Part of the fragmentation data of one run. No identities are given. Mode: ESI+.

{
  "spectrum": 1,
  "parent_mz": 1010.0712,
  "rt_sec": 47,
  "mz": [89.071, 131.083, 161.097, 297.995, 298.022, 457.147, 538.897, 565.952, 594.906, 621.902, 625.119, 657.017, 659.711, 672.754, 724.822, 735.969, 794.620, 796.202, 800.116, 807.883, 896.938, 914.256, 921.969, 922.999, 946.012, 946.966, 959.918, 1005.948],
  "ab": [999, 407, 459, 222, 148, 311, 259, 222, 155, 148, 363, 185, 259, 229, 474, 422, 259, 163, 326, 429, 266, 348, 466, 252, 126, 318, 296, 200]
}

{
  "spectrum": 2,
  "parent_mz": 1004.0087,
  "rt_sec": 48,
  "mz": [194.050, 232.073, 357.946, 373.275, 498.443, 626.840, 639.681, 672.986, 677.940, 697.736, 702.871, 710.963, 721.849, 893.732, 895.646, 914.857, 930.842, 932.456, 943.993, 945.010, 946.672, 948.618, 948.827, 982.686],
  "ab": [45, 538, 45, 45, 363, 348, 212, 182, 325, 416, 242, 325, 204, 295, 303, 159, 136, 318, 999, 340, 174, 325, 174, 159]
}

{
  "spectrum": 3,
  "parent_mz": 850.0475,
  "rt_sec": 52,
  "mz": [104.882, 140.067, 236.956, 246.926, 299.992, 303.087, 319.931, 337.931, 357.062, 359.954, 391.939, 431.946, 460.924, 462.009, 487.840, 515.952, 543.962, 636.061, 760.712, 807.634, 808.002, 808.974, 809.013, 810.030, 812.364, 820.299, 847.954, 850.038],
  "ab": [233, 146, 182, 146, 146, 168, 142, 160, 164, 208, 193, 171, 160, 179, 204, 197, 135, 182, 175, 139, 999, 171, 397, 175, 179, 135, 175, 251]
}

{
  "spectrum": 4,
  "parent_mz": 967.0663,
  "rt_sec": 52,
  "mz": [132.983, 140.095, 249.898, 345.867, 374.851, 403.186, 404.840, 454.947, 458.942, 499.753, 510.287, 565.957, 678.960, 680.251, 741.978, 754.753, 789.999, 819.923, 834.738, 850.996, 867.001, 886.892, 899.738, 922.008, 922.105, 923.010, 923.997, 936.150],
  "ab": [239, 400, 327, 161, 258, 205, 141, 239, 156, 180, 249, 239, 214, 253, 229, 146, 453, 200, 263, 190, 219, 161, 190, 999, 219, 648, 249, 219]
}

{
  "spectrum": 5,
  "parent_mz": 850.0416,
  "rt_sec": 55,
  "mz": [175.002, 272.905, 276.969, 299.928, 317.975, 319.930, 328.918, 388.991, 431.950, 432.922, 439.390, 451.959, 543.966, 554.013, 563.996, 587.853, 608.810, 626.864, 655.978, 675.977, 681.153, 711.582, 711.932, 788.010, 807.928, 807.993, 808.990, 850.048],
  "ab": [261, 266, 304, 244, 244, 250, 288, 288, 320, 228, 233, 233, 201, 185, 212, 244, 282, 168, 168, 456, 190, 190, 266, 212, 190, 999, 386, 602]
}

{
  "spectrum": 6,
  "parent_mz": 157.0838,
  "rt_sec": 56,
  "mz": [96.049, 113.967, 115.110, 120.980, 144.860, 147.089, 157.087],
  "ab": [536, 518, 54, 227, 445, 164, 999]
}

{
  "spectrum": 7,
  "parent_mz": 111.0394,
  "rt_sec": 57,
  "mz": [76.023, 79.019, 88.020, 96.009, 97.030, 98.988, 99.015, 99.122, 100.035, 101.009],
  "ab": [787, 999, 749, 861, 999, 162, 687, 300, 749, 375]
}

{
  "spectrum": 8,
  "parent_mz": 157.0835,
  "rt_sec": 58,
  "mz": [95.971, 100.023, 111.074, 114.054, 117.964, 139.111, 157.082],
  "ab": [263, 29, 277, 349, 306, 225, 999]
}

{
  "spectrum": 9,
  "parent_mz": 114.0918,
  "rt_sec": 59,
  "mz": [94.043, 114.090],
  "ab": [506, 999]
}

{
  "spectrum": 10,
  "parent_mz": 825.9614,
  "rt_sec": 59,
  "mz": [156.023, 228.886, 246.896, 261.918, 299.924, 337.906, 339.087, 341.937, 359.063, 390.427, 448.677, 449.894, 455.940, 470.896, 564.907, 581.929, 596.847, 602.913, 667.088, 667.422, 675.055, 678.846, 695.957, 785.122, 789.959, 823.022, 823.399, 825.960],
  "ab": [312, 742, 449, 431, 449, 440, 147, 266, 376, 165, 192, 614, 339, 339, 358, 367, 174, 477, 522, 312, 477, 367, 522, 266, 339, 302, 412, 999]
}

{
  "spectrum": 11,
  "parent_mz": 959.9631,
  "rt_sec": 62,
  "mz": [163.940, 172.991, 177.165, 255.898, 267.152, 332.787, 378.733, 431.963, 512.368, 599.896, 679.805, 680.380, 682.259, 682.825, 686.278, 687.404, 716.853, 761.260, 767.377, 795.982, 804.722, 889.084, 899.064, 905.124, 913.631, 957.991, 959.959],
  "ab": [23, 161, 23, 23, 165, 169, 23, 158, 23, 108, 127, 54, 65, 69, 96, 230, 173, 238, 54, 161, 181, 204, 138, 223, 96, 135, 999]
}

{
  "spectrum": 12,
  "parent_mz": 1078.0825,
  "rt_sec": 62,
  "mz": [100.887, 156.980, 157.084, 158.088, 159.062, 458.810, 470.922, 545.395, 574.825, 599.969, 636.036, 668.943, 760.964, 763.302, 771.805, 828.421, 846.912, 910.683, 921.905, 945.001, 947.963, 972.734, 981.178, 1004.712, 1014.800, 1025.836],
  "ab": [75, 89, 999, 81, 95, 87, 46, 83, 41, 56, 137, 50, 56, 95, 66, 122, 73, 100, 89, 83, 89, 108, 56, 75, 46, 85]
}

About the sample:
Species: Homo sapiens
Acquired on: maXis
Method: C18 positive ESI, maXis Q-TOF
Clinical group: healthy
Material: skin swab, Armpit
Time: week 8
Treatment: personal products resumed
Title: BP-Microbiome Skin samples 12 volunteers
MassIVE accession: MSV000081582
